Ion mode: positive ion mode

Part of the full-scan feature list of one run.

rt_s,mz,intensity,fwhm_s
20,782.743,6.6e3,1
20,319.019,4.6e3,1
20,392.950,3.5e3,1
20,151.952,1.9e4,1
20,334.995,5.4e3,1
20,197.101,3.8e3,2
20,179.091,2.5e3,2
20,305.900,2.3e3,2
21,213.077,1.6e4,2
21,217.940,1.1e4,2
21,214.851,6.5e3,1
21,180.904,5.2e3,2
21,156.887,4.6e3,1
21,382.913,4.0e3,1
21,380.913,1.1e4,1
21,359.851,3.3e3,1
21,399.149,1.9e4,1
21,110.071,1.9e4,2
21,206.057,1.5e4,2
21,479.957,1.2e4,2
21,137.071,1.2e4,2
21,169.987,1.2e4,2
21,280.095,1.1e4,2
21,189.136,9.5e3,1
21,642.930,9.2e3,1
21,513.907,8.9e3,1
21,321.895,8.0e3,2
21,369.030,6.5e3,1
21,162.958,5.1e3,1
21,374.099,5.0e3,2
21,157.108,3.6e3,2
21,170.093,3.5e3,2
21,169.059,2.9e3,1
21,187.958,2.4e3,2
21,457.831,2.4e3,3
21,441.853,2.3e3,3
22,435.992,1.4e4,1
22,414.005,1.3e4,2
22,430.009,1.0e4,2
22,473.947,9.4e3,2
22,290.150,8.6e3,2
22,457.975,7.6e3,1
22,467.969,6.5e3,1
22,336.951,6.0e3,3
22,420.018,5.4e3,1
22,288.986,5.3e3,2
22,320.979,5.0e3,3
22,489.921,4.8e3,2
22,163.974,4.8e3,5
22,125.000,4.6e3,2
22,398.034,4.6e3,3
22,281.034,4.3e3,2
22,483.949,4.2e3,2
22,333.180,3.4e3,1
22,103.039,3.0e3,2
22,306.064,2.9e3,2
22,630.951,2.8e3,2
22,373.034,2.7e3,2
22,614.969,2.6e3,2
22,243.076,2.4e3,1
22,326.034,2.3e3,2
22,499.930,2.3e3,2
22,301.187,2.3e3,2
22,298.996,1.8e4,2
22,159.077,1.7e4,2
22,283.020,1.4e4,2
22,102.055,6.6e3,1
22,549.058,4.9e3,2
22,386.963,4.8e3,2
22,442.008,4.6e3,2
22,565.034,4.1e3,2
22,195.004,3.7e3,3
22,520.160,3.3e3,2
22,529.079,3.2e3,2
22,371.993,2.8e3,2
22,674.069,2.5e3,2
22,142.027,2.4e3,1
22,114.066,1.3e4,2
22,284.081,8.9e3,3
22,300.062,5.6e3,3
22,255.068,4.7e3,2
22,334.041,4.2e3,2
22,383.084,4.1e3,2
22,433.208,3.9e3,2
22,409.004,3.8e3,3
22,340.023,3.7e3,3
22,746.220,3.2e3,2
22,446.904,3.0e3,2
22,322.038,2.5e3,2
22,253.011,2.2e3,2
22,462.882,2.2e3,3
22,350.073,3.6e3,2
22,359.928,3.2e3,3
22,83.061,3.1e3,2
22,381.965,3.0e3,3
22,113.000,2.3e3,2
23,90.055,1.8e4,2
23,487.034,7.2e3,2
23,427.312,5.5e3,1
23,310.115,5.3e3,2
23,138.055,4.6e3,2
23,503.009,4.5e3,2
23,326.957,4.3e3,2
23,352.065,4.2e3,2
23,612.050,3.3e3,1
23,414.975,3.1e3,5
23,668.036,2.8e3,3
23,628.024,2.7e3,1
23,171.150,2.6e3,2
23,590.065,2.6e3,2
23,419.865,2.4e3,3
23,705.192,1.2e4,2
23,244.082,7.9e3,2
23,317.196,7.9e3,2
23,102.092,7.8e3,1
23,689.220,6.8e3,2
23,260.053,5.1e3,2
23,329.197,4.8e3,3
23,256.017,4.1e3,3
23,363.190,3.8e3,3
23,488.262,3.6e3,2
23,347.205,3.5e3,2
23,473.126,3.2e3,1
23,374.217,2.9e3,3
23,213.002,2.6e3,2
23,403.089,2.5e3,2
23,391.150,2.4e3,2
23,70.065,2.3e3,2
23,563.022,2.3e3,3
23,144.102,1.7e4,2
23,324.061,1.6e4,2
23,371.115,1.4e4,1
23,112.050,1.2e4,2
23,346.044,1.2e4,2
23,229.121,8.0e3,1
23,276.123,7.6e3,2
23,386.030,6.9e3,3
23,867.249,6.7e3,2
23,272.173,5.4e3,2
23,370.054,5.3e3,3
23,375.223,5.2e3,2
23,343.214,5.1e3,2
23,851.275,4.7e3,2
23,311.969,4.4e3,5
23,177.007,4.0e3,8
23,369.251,3.9e3,2
23,384.002,3.8e3,3
23,231.101,3.8e3,2
23,345.217,3.8e3,2
23,399.974,3.6e3,3
23,522.074,3.3e3,1
23,333.146,3.2e3,1
23,374.223,3.2e3,3
23,301.048,3.1e3,1
23,560.287,2.3e3,1
24,330.062,1.6e4,2
24,228.978,1.3e4,3
24,314.085,1.2e4,2
24,364.068,1.1e4,2
24,176.038,1.1e4,2
24,361.188,9.6e3,2
24,238.039,9.1e3,2
24,152.057,8.7e3,2
24,327.067,7.8e3,2
24,188.128,7.0e3,1
24,484.121,6.3e3,2
24,499.124,5.3e3,2
24,402.023,5.1e3,2
24,653.111,5.1e3,2
24,88.021,4.0e3,2
24,315.062,3.9e3,2
24,194.049,3.9e3,2
24,441.113,3.8e3,1
24,347.036,3.6e3,2
24,334.130,3.4e3,2
24,189.129,3.2e3,2
24,293.949,3.1e3,4
24,385.130,2.7e3,2
24,606.129,2.6e3,2
24,332.889,2.6e3,3
24,277.103,1.2e4,2
24,405.212,1.1e4,2
24,192.161,7.8e3,2
24,263.018,6.7e3,3
24,234.911,3.6e3,3
24,173.093,2.3e3,2
24,145.050,1.7e4,2
24,146.028,1.5e4,2
24,407.242,5.4e3,1
24,275.936,5.1e3,5
24,223.965,4.0e3,8
24,154.942,2.7e3,3
24,100.022,2.4e3,2
25,261.951,3.6e3,7
25,207.986,3.2e3,10
25,316.997,7.4e3,7
25,193.931,7.0e3,8
25,270.955,5.5e3,2
25,261.948,3.9e3,3
25,161.981,5.6e3,8
25,254.011,2.3e3,3
26,265.026,1.1e4,7
26,344.035,4.2e3,4
26,147.114,2.9e3,7
26,204.997,1.2e4,8
26,139.531,3.9e3,8
26,130.526,3.6e3,7
26,194.154,3.3e3,9
26,296.067,2.8e3,5
26,229.158,3.6e3,3
26,189.019,2.9e3,7
26,233.915,2.4e3,3
27,113.034,4.5e3,3
27,141.000,4.3e3,4
27,179.991,3.9e3,9
27,112.007,3.5e3,5
27,249.046,2.7e3,3
28,630.072,2.5e3,10
28,169.045,2.8e3,2
28,172.975,2.8e3,5
28,218.983,8.3e3,7
28,172.978,2.6e3,4
29,646.045,6.9e3,6
29,232.013,5.1e3,4
29,330.076,2.4e3,4
29,232.016,4.9e3,4
29,309.099,3.1e3,3
29,266.892,2.3e3,7
30,255.945,2.9e3,3
30,307.087,2.7e3,7
30,347.029,2.3e3,3
30,325.926,2.3e3,5
30,214.918,6.6e3,3
30,203.151,6.4e3,3
30,123.040,5.0e3,6
30,255.006,4.2e3,1
30,156.042,3.8e3,4
30,142.977,3.5e3,5
30,207.029,2.4e3,11
30,159.969,8.9e3,6
31,192.033,9.5e3,3
31,187.057,5.2e3,4
31,182.986,2.4e3,7
31,141.002,1.6e4,2
31,77.039,1.2e4,2
31,88.023,9.4e3,1
31,151.037,5.1e3,6
32,160.134,1.6e4,2
32,202.038,6.6e3,2
32,653.101,5.6e3,2
32,108.536,2.3e3,7
32,339.071,2.2e3,2
32,118.086,4.6e3,2
32,228.081,1.0e4,1
32,327.061,1.0e4,3
32,196.986,8.5e3,2
32,186.113,7.7e3,2
32,484.115,5.1e3,2
32,254.001,4.5e3,3
32,515.145,4.4e3,2
32,210.019,4.1e3,2
32,370.050,3.1e3,2
32,334.122,3.1e3,2
32,434.119,2.3e3,3
33,112.050,9.3e3,3
33,371.112,9.3e3,2
33,192.159,8.7e3,2
33,236.073,8.3e3,11
33,247.057,7.9e3,3
33,361.184,6.7e3,2
33,368.989,6.0e3,2
33,646.035,4.9e3,4
33,606.119,4.1e3,2
33,362.010,4.1e3,2
33,499.983,3.1e3,2
33,596.173,2.9e3,2
33,331.043,2.7e3,2
33,287.979,2.6e3,2
33,322.540,2.3e3,2
33,110.009,1.5e4,8
33,226.961,1.5e4,3
33,234.028,9.1e3,3
33,386.045,5.4e3,2
33,402.018,4.9e3,2
33,260.043,3.2e3,2
33,244.971,2.7e3,3
33,499.115,2.5e3,3
33,170.013,1.6e4,3
33,201.007,1.5e4,2
33,110.974,1.1e4,3
33,278.054,1.1e4,2
33,203.043,9.9e3,3
33,154.035,4.6e3,3
33,297.014,4.6e3,2
33,173.010,4.2e3,2
33,229.049,3.4e3,3
33,316.990,3.2e3,3
33,315.024,2.9e3,2
33,459.010,2.8e3,3
33,353.012,2.7e3,2
33,354.938,2.4e3,3
34,237.030,1.8e4,3
34,144.101,6.7e3,3
34,441.109,4.8e3,3
34,377.028,3.3e3,2
34,193.928,3.0e3,3
34,252.055,2.9e3,3
34,218.049,2.7e3,3
34,172.044,2.6e3,2
34,231.085,2.6e3,2
34,145.050,1.9e4,3
34,346.997,1.3e4,3
34,302.972,7.2e3,4
34,393.002,5.5e3,3
34,158.504,4.4e3,3
34,167.511,3.9e3,3
34,290.135,3.4e3,2
34,365.006,3.2e3,2
34,320.979,2.7e3,4
34,134.117,1.1e4,3
34,302.967,7.1e3,4
34,167.508,3.8e3,3
34,96.044,3.4e3,2
35,324.047,1.1e4,2
35,249.046,3.6e3,7
35,135.027,3.2e3,3
35,439.011,2.9e3,3
35,226.523,2.2e3,2
35,179.048,1.6e4,3
35,330.071,1.3e4,3
35,233.059,5.1e3,3
35,173.521,4.2e3,3
35,283.034,2.7e3,2
35,193.003,1.9e4,3
35,482.075,1.3e4,2
35,409.001,1.3e4,3
35,328.534,9.3e3,2
35,156.021,8.7e3,2
35,444.009,6.6e3,3
35,401.063,5.6e3,2
35,320.545,2.7e3,3
35,177.025,2.6e3,6
35,327.001,2.6e3,2
35,207.023,2.5e3,4
35,316.011,2.4e3,2
36,272.967,1.8e4,3
36,205.021,1.7e4,3
36,374.027,1.3e4,2
36,137.898,1.3e4,1
36,311.031,1.2e4,2
36,295.063,8.6e3,3
36,300.009,8.2e3,3
36,120.019,5.5e3,3
36,288.029,4.4e3,2
36,108.513,4.2e3,3
36,94.039,3.6e3,3
36,292.000,2.9e3,2
36,208.974,2.8e3,3
36,165.025,2.5e3,1
36,280.037,2.4e3,2
36,255.997,2.4e3,3
36,237.989,1.6e4,3
36,117.519,9.0e3,3
36,236.970,7.9e3,3
36,239.006,6.2e3,4
36,216.017,4.2e3,3
36,126.524,3.8e3,3
36,341.061,3.2e3,2
36,499.024,3.0e3,3
37,166.071,2.8e3,3
38,258.943,5.6e3,3
38,347.028,3.5e3,3
38,422.025,2.6e3,5
38,247.057,2.6e3,3
38,229.155,1.3e4,3
38,236.070,7.3e3,2
38,317.982,3.0e3,5
38,404.014,2.9e3,4
38,255.945,2.9e3,5
38,165.045,2.8e3,2
38,204.996,2.9e3,8
39,128.951,1.4e4,179
39,298.044,3.5e3,7
39,144.999,2.4e3,3
40,282.119,1.8e4,3
40,150.077,6.0e3,3
40,405.208,9.6e3,3
40,125.516,3.0e3,4
40,202.518,2.3e3,5
40,255.003,5.8e3,9
40,223.029,5.2e3,4
40,250.025,5.1e3,3
40,370.051,2.8e3,4
40,343.020,2.4e3,2
41,136.014,1.6e4,3
41,273.041,8.7e3,4
41,227.035,7.1e3,3
41,232.013,5.8e3,4
41,296.031,4.1e3,2
41,298.039,3.7e3,11
